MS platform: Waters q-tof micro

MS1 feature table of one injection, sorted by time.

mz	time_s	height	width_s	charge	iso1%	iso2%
777.417	365	1.7e3	4	-	-	-
656.595	365	6.1e3	2	1	54	-
616.601	365	6.0e3	2	-	-	-
918.693	365	5.6e3	2	-	-	-
874.664	365	5.4e3	2	1	56	24
672.570	365	4.0e3	2	-	-	-
891.652	365	3.6e3	2	1	70	22
839.644	365	3.3e3	2	-	-	-
664.590	365	2.1e3	2	-	-	-
618.600	365	2.0e3	1	-	-	-
619.581	365	1.6e3	3	-	-	-
890.639	365	1.5e3	1	-	-	-
634.612	365	3.2e3	2	-	-	-
860.712	365	1.5e3	3	1	59	-
752.407	365	4.4e3	7	-	-	-
850.691	365	2.1e3	2	-	-	-
617.605	365	2.8e3	2	-	-	-
894.693	366	3.7e3	3	1	52	20
692.667	366	3.5e3	3	1	56	12
673.567	366	1.7e3	3	1	45	-
800.615	366	1.6e3	4	-	-	-
838.552	366	1.5e3	3	1	41	-
829.691	366	1.2e4	7	-	-	-
834.676	366	8.4e3	3	1	62	23
850.662	366	5.2e3	3	-	-	-
650.641	366	3.4e3	2	1	61	-
844.658	366	2.5e3	3	-	-	-
848.691	366	1.9e3	3	-	-	-
798.634	366	6.5e3	2	-	-	-
790.558	366	6.1e3	5	1	45	20
826.645	366	3.9e3	2	-	-	-
849.695	366	1.8e3	1	-	-	-
622.613	366	1.5e3	3	-	-	-
812.697	366	1.0e4	2	1	78	-
844.670	366	3.2e3	2	-	-	-
815.619	366	1.7e3	3	1	39	-
695.536	366	1.6e3	2	-	-	-
851.652	366	1.5e3	3	-	-	-
856.674	366	1.5e3	1	-	-	-
761.585	366	1.4e3	4	-	-	-
814.630	367	6.0e3	2	-	-	-
800.632	367	2.5e3	1	-	-	-
799.634	367	2.2e3	3	-	-	-
784.622	367	3.9e3	3	1	53	29
686.579	367	3.6e3	2	1	51	-
840.631	367	2.0e3	2	-	-	-
721.507	367	3.8e3	6	1	48	-
708.507	367	2.5e3	11	-	-	-
817.708	367	1.7e3	2	-	-	-
648.626	367	8.7e3	6	1	53	-
686.588	367	5.1e3	3	1	36	20
760.589	367	3.4e3	6	-	-	-
706.683	367	3.3e3	3	1	45	13
809.617	368	2.7e3	2	-	-	-
808.625	368	8.7e3	3	-	-	-
709.380	368	8.3e3	7	1	50	-
825.641	368	1.9e3	2	-	-	-
750.407	368	8.1e3	7	-	-	-
670.611	368	5.5e3	3	1	52	9
711.381	368	4.3e3	8	1	52	-
809.655	368	3.1e3	3	-	-	-
824.636	368	2.8e3	2	-	-	-
620.509	368	2.3e3	2	-	-	-
758.606	369	9.3e3	5	-	-	-
808.663	369	4.6e3	2	-	-	-
563.540	369	3.6e3	4	-	-	-
787.681	369	1.9e3	3	-	-	-
824.706	369	1.5e3	3	-	-	-
603.533	369	8.0e3	4	1	40	-
946.724	369	5.4e3	2	1	65	23
759.609	369	5.1e3	5	-	-	-
656.592	369	3.4e3	2	1	45	-
581.549	369	3.1e3	4	1	32	-
780.587	369	1.8e3	4	-	-	-
1048.774	369	2.5e3	3	1	69	23
810.637	369	1.7e3	1	-	-	-
634.612	369	1.5e3	1	-	-	-
644.597	370	1.6e3	3	-	-	-
789.613	370	1.5e3	10	-	-	-
629.549	370	1.5e3	2	-	-	-
577.517	370	9.5e3	2	1	39	-
537.524	370	6.6e3	2	1	36	-
788.614	370	2.9e3	7	1	64	30
710.382	370	2.3e3	2	-	-	-
774.641	370	2.1e3	1	-	-	-
622.614	370	1.6e3	3	-	-	-
709.515	370	1.5e3	14	-	-	-
313.275	371	5.9e3	6	1	26	-
555.536	371	2.8e3	3	-	-	-
593.496	371	3.0e3	1	-	-	-
631.568	371	1.6e3	4	-	-	-
186.222	371	1.5e3	9	-	-	-
671.559	371	5.8e3	3	1	53	-
876.654	371	5.2e3	3	-	-	-
663.517	371	2.6e3	2	-	-	-
688.530	371	2.5e3	3	-	-	-
367.321	371	2.5e3	3	1	26	-
878.662	371	2.4e3	3	-	-	-
606.551	371	1.9e3	5	-	-	-
942.690	371	1.8e3	3	1	63	-
830.704	371	5.2e3	2	1	46	15
732.590	371	3.5e3	2	1	42	-
666.602	371	3.0e3	4	1	65	-
785.633	371	1.6e3	3	-	-	-
908.660	371	2.5e3	1	-	-	-
827.683	371	1.4e3	1	-	-	-
687.534	372	6.0e3	3	1	32	-
829.706	372	5.5e3	3	1	84	43
852.683	372	4.6e3	2	-	-	-
882.635	372	2.7e3	3	1	51	-
662.521	372	6.7e3	4	-	-	-
877.658	372	2.8e3	2	-	-	-
836.645	372	2.3e3	3	-	-	-
822.667	372	1.8e3	1	-	-	-
640.588	372	8.9e3	3	-	-	-
902.731	372	2.0e3	3	1	67	-
934.675	372	1.8e3	2	-	-	-
935.654	372	1.7e3	2	-	-	-
798.683	372	7.6e3	3	1	65	17
339.290	372	3.5e3	4	1	25	-
909.650	372	2.8e3	2	-	-	-
928.751	372	2.3e3	4	1	60	-
780.671	372	3.5e3	3	1	52	-
852.672	372	3.1e3	2	-	-	-
960.667	372	2.9e3	2	1	50	-
690.692	372	2.2e3	2	-	-	-
654.615	372	2.2e3	2	1	60	-
928.733	372	1.8e3	2	-	-	-
670.599	372	1.6e3	5	-	-	-
614.572	373	6.8e3	2	1	28	-
341.305	373	6.6e3	3	-	-	-
579.533	373	5.4e3	5	1	47	-
632.634	373	5.2e3	3	1	45	-
605.551	373	5.1e3	5	-	-	-
641.592	373	4.7e3	3	1	50	9
760.613	373	4.0e3	5	-	-	-
918.693	373	3.9e3	3	1	67	-
934.648	373	2.3e3	4	-	-	-
668.630	373	2.0e3	2	-	-	-
623.558	373	1.7e3	3	1	47	-
722.516	373	1.6e3	2	-	-	-
827.700	373	2.4e3	3	-	-	-
1074.794	374	3.1e3	2	1	79	38
785.623	374	1.7e3	3	-	-	-
916.675	374	1.6e3	2	1	79	-
772.274	374	9.4e3	2	-	-	-
773.276	374	7.7e3	2	-	-	-
761.618	374	2.6e3	4	-	-	-
760.577	374	1.7e3	1	-	-	-
774.274	374	7.0e3	2	1	43	24
863.699	374	6.2e3	3	1	64	-
788.625	374	2.1e3	1	-	-	-
877.721	374	7.2e3	5	-	-	-
636.629	374	3.1e3	6	1	40	-
837.668	374	2.6e3	3	-	-	-
859.626	375	2.2e3	2	-	-	-
825.683	375	2.1e3	3	-	-	-
996.732	375	1.9e3	2	-	-	-
926.606	375	1.7e3	2	-	-	-
974.753	375	6.7e3	3	1	58	21
924.609	375	3.5e3	3	-	-	-
842.147	375	2.2e3	2	-	-	-
805.722	375	1.4e3	2	-	-	-
841.145	375	1.2e4	3	1	19	-
803.699	375	7.5e3	3	1	50	-
910.641	375	5.3e3	5	1	19	-
819.343	375	2.7e3	2	-	-	-
734.599	375	1.5e3	2	-	-	-
976.621	375	4.6e3	3	1	50	-
819.193	375	3.1e3	1	-	-	-
1044.616	375	1.5e3	2	1	69	-
837.629	375	2.0e3	2	2	78	-
788.613	375	1.8e3	2	1	40	-
819.502	375	1.5e3	2	-	-	-
858.625	376	7.3e3	3	-	-	-
854.700	376	6.8e3	3	1	49	-
925.619	376	3.9e3	4	1	53	15
791.561	376	2.0e3	10	-	-	-
859.617	376	1.7e3	2	-	-	-
866.659	377	2.6e3	1	-	-	-
810.637	377	1.7e3	3	1	66	-
894.685	377	1.6e3	2	-	-	-
839.165	377	1.5e3	2	1	83	-
878.725	377	2.1e3	2	-	-	-
856.717	378	1.7e3	2	-	-	-
900.645	378	1.4e3	3	-	-	-
1024.774	378	6.7e3	2	1	64	28
973.660	378	2.7e3	2	-	-	-
427.329	378	1.8e3	3	2	61	-
184.074	378	4.4e3	5	-	-	-
873.746	378	1.9e3	2	1	58	-
679.009	378	1.6e3	2	-	-	-
810.677	378	2.4e3	2	-	-	-
790.670	379	5.5e3	2	1	43	18
878.663	379	5.3e3	4	1	58	-
858.692	379	1.9e3	3	-	-	-
675.645	379	1.7e3	2	-	-	-
743.040	379	1.5e3	2	2	115	-
921.637	379	1.4e3	1	1	78	-
974.672	379	1.4e3	1	-	-	-
842.709	379	5.4e3	3	-	-	-
878.670	379	5.0e3	2	1	62	-
678.008	379	3.3e3	3	2	79	-
612.613	379	1.8e3	2	-	-	-
692.667	379	6.1e3	3	1	45	16
946.730	379	1.6e3	2	-	-	-
656.635	379	3.6e3	2	1	36	-
850.617	379	2.8e3	2	1	61	-
674.640	380	2.4e3	3	-	-	-
904.710	380	1.7e3	2	-	-	-
859.696	380	1.6e3	2	-	-	-
948.742	380	8.7e3	3	1	59	21
696.624	380	2.7e3	2	-	-	-
842.661	380	1.5e3	2	-	-	-
852.649	380	1.1e4	3	-	-	-
874.628	380	1.7e3	2	1	59	-
708.616	380	1.7e3	5	1	48	27
1076.813	381	1.7e3	3	-	-	-
790.565	381	2.5e3	2	-	-	-
1076.798	381	1.6e3	2	1	75	-
838.701	381	5.9e3	2	-	-	-
839.721	381	2.2e3	2	-	-	-
660.570	381	1.2e4	2	1	44	23
680.666	381	9.9e3	2	1	52	14
922.726	381	4.0e3	8	1	63	20
666.648	381	2.0e3	3	1	44	-
622.613	382	1.1e4	2	1	45	11
860.695	382	3.8e3	5	1	56	20
880.715	382	7.3e3	3	1	51	19
825.618	382	1.5e3	1	-	-	-
1050.788	382	7.7e3	3	1	57	27
824.612	383	2.4e3	3	1	59	-
838.716	383	2.2e3	1	-	-	-
722.508	383	1.8e3	8	1	42	-
858.694	384	8.4e3	3	1	61	-
884.709	384	8.0e3	3	1	65	21
854.691	384	4.1e3	2	-	-	-
897.712	384	2.1e3	2	1	35	-
1022.757	384	1.9e3	2	1	59	-
843.730	385	4.9e3	3	1	40	16
844.727	385	3.1e3	3	1	26	-
790.556	385	3.0e3	5	-	-	-
870.747	385	4.5e3	3	1	68	21
841.709	385	2.6e3	4	-	-	-
856.722	385	2.3e3	1	-	-	-
855.699	385	2.1e3	3	-	-	-
838.676	385	1.6e3	2	-	-	-
820.662	385	1.6e3	2	-	-	-
972.741	385	3.4e3	2	1	64	-
633.636	385	2.0e3	3	-	-	-
708.508	385	3.0e3	14	-	-	-
829.709	386	5.6e3	3	-	-	-
831.590	386	3.3e3	3	1	47	24
811.656	386	1.4e3	2	-	-	-
815.612	386	2.9e3	3	1	33	-
789.602	386	3.3e3	2	-	-	-
784.644	386	3.0e3	2	1	49	-
790.593	386	2.0e3	1	1	44	-
838.690	386	1.6e3	1	-	-	-
948.740	387	3.2e3	4	1	85	24
810.660	387	3.2e3	3	1	62	-
805.576	387	2.9e3	3	1	65	39
860.706	387	1.5e3	3	-	-	-
832.682	387	6.9e3	2	1	61	-
818.649	387	2.2e3	3	-	-	-
664.447	387	1.4e3	2	-	-	-
694.682	387	5.0e3	2	1	48	-
856.717	387	4.3e3	3	1	60	-
828.673	387	4.0e3	3	-	-	-
709.515	387	1.6e3	2	-	-	-
839.696	388	6.9e3	3	1	63	-
1026.789	388	3.8e3	2	1	84	-
676.653	388	2.6e3	3	-	-	-
722.519	388	1.4e3	1	-	-	-
906.729	388	1.8e3	2	-	-	-
884.722	388	1.7e3	3	-	-	-
881.715	388	2.0e3	4	-	-	-
946.727	389	5.8e3	3	1	64	-
857.707	389	1.5e3	3	-	-	-
1050.795	389	1.7e3	2	1	68	-
698.637	389	1.5e3	5	-	-	-
686.586	389	4.3e3	2	-	-	-
706.680	389	2.7e3	2	1	54	-
832.725	389	2.6e3	2	-	-	-
649.639	389	2.2e3	2	-	-	-
630.617	389	6.0e3	2	1	40	-
882.726	389	1.4e3	3	-	-	-
670.611	389	7.4e3	2	1	50	-
648.627	389	4.9e3	3	-	-	-
880.712	389	3.7e3	3	-	-	-
687.586	390	2.0e3	2	-	-	-
832.706	390	5.0e3	4	1	30	-
851.693	390	2.4e3	3	-	-	-
682.682	390	4.8e3	3	-	-	-
922.723	390	3.5e3	3	1	76	19
842.658	390	1.9e3	3	-	-	-
662.586	391	8.0e3	3	1	36	21
852.680	391	2.8e3	6	-	-	-
662.651	391	1.6e3	1	-	-	-
760.585	391	1.6e3	6	1	49	-
684.627	391	3.7e3	3	1	49	-
644.631	391	3.1e3	2	-	-	-
662.641	391	2.1e3	2	1	36	-
852.696	391	3.0e3	3	-	-	-
700.602	391	2.1e3	2	-	-	-
668.663	391	1.5e3	2	1	50	-
1076.804	391	4.9e3	2	1	73	25
721.507	391	3.7e3	31	-	-	-
826.666	391	2.7e3	2	1	78	48
854.667	391	1.6e3	4	-	-	-
818.656	392	1.8e3	3	-	-	-
854.683	392	1.6e3	3	-	-	-
630.583	392	8.2e3	2	1	44	10
385.347	392	5.7e3	2	1	35	-
607.506	392	4.9e3	2	-	-	-
1077.801	392	2.4e3	3	1	52	-
367.336	392	6.2e3	3	1	38	-
629.561	392	1.5e3	2	-	-	-
623.481	392	9.8e3	2	1	41	-
643.576	392	6.8e3	3	1	55	12
608.512	392	2.0e3	2	-	-	-
974.758	393	3.6e3	3	1	48	-
709.513	393	1.4e3	4	-	-	-
1053.807	393	1.4e3	4	-	-	-
814.709	393	4.8e3	2	1	70	20
856.709	393	1.9e3	2	-	-	-
836.695	393	5.4e3	3	1	53	-
853.677	393	1.7e3	3	-	-	-
658.611	394	1.1e4	2	1	48	9
948.742	394	8.8e3	4	1	66	-
618.618	394	6.6e3	2	1	53	-
636.628	394	3.6e3	2	1	40	-
674.585	395	5.1e3	2	1	48	17
694.683	395	3.5e3	2	-	-	-
708.510	395	2.4e3	19	-	-	-
817.641	395	2.3e3	4	-	-	-
816.652	395	2.3e3	4	-	-	-
853.699	395	1.5e3	3	-	-	-
875.723	395	3.3e3	2	-	-	-
833.608	395	2.4e3	1	-	-	-
813.673	395	1.7e3	2	-	-	-
846.295	395	1.2e4	2	1	82	74
786.658	395	6.5e3	3	1	56	-
920.711	395	6.0e3	4	1	60	-
894.695	396	7.0e3	7	1	67	-
102.128	396	3.4e3	38	-	-	-
962.681	396	2.0e3	5	-	-	-
774.664	396	1.8e3	1	-	-	-
673.571	396	1.8e3	3	-	-	-
672.627	396	2.7e3	3	-	-	-
651.649	396	2.3e3	2	-	-	-
607.562	396	2.5e3	2	1	44	22
673.621	396	1.7e3	2	-	-	-
565.556	396	5.4e3	2	1	48	-
807.591	396	5.3e3	3	1	58	-
689.550	396	1.7e3	3	-	-	-
924.741	397	8.1e3	6	1	49	-
760.644	397	5.9e3	2	-	-	-
781.575	397	5.6e3	3	1	53	-
791.615	397	4.6e3	3	1	59	-
621.522	397	4.0e3	3	1	55	-
647.557	397	3.8e3	4	-	-	-
313.276	397	3.2e3	2	-	-	-
826.714	397	2.4e3	3	-	-	-
605.549	397	1.0e4	2	1	36	-
765.602	397	5.3e3	2	1	54	15
827.707	397	2.3e3	1	-	-	-
812.687	397	1.9e3	2	-	-	-
880.677	397	1.4e3	3	-	-	-
788.680	397	1.9e3	1	-	-	-
672.608	397	1.5e3	2	-	-	-
634.651	397	3.3e3	3	-	-	-
801.677	397	1.4e3	3	-	-	-
843.705	397	1.4e3	1	-	-	-
1026.798	398	4.0e3	2	1	61	-
656.632	398	1.6e3	3	-	-	-
848.702	398	1.0e4	3	1	26	-
1078.822	398	3.0e3	3	1	76	24
663.532	398	2.6e3	3	1	44	24
951.750	398	2.1e3	2	-	-	-
896.700	399	1.7e3	1	1	36	-
868.678	399	6.6e3	2	1	56	-
936.665	399	1.7e3	2	1	52	25
981.282	399	1.5e3	2	1	67	-
950.759	399	5.7e3	4	1	69	22
722.511	399	1.9e3	9	-	-	-
875.715	399	2.4e3	2	-	-	-
1052.804	400	1.0e4	2	1	68	26
664.659	400	2.7e3	2	1	52	-
686.642	400	2.1e3	2	-	-	-
760.588	400	2.1e3	2	1	35	-
833.603	400	1.6e3	2	-	-	-
790.567	400	2.1e3	4	1	50	-
692.702	400	1.6e3	4	1	64	-
832.700	400	3.7e3	2	1	71	21
634.647	400	3.0e3	2	1	58	-
689.572	400	2.8e3	4	-	-	-
812.669	400	1.7e3	3	1	60	-
706.543	400	1.6e3	3	-	-	-
817.620	401	2.0e3	2	-	-	-
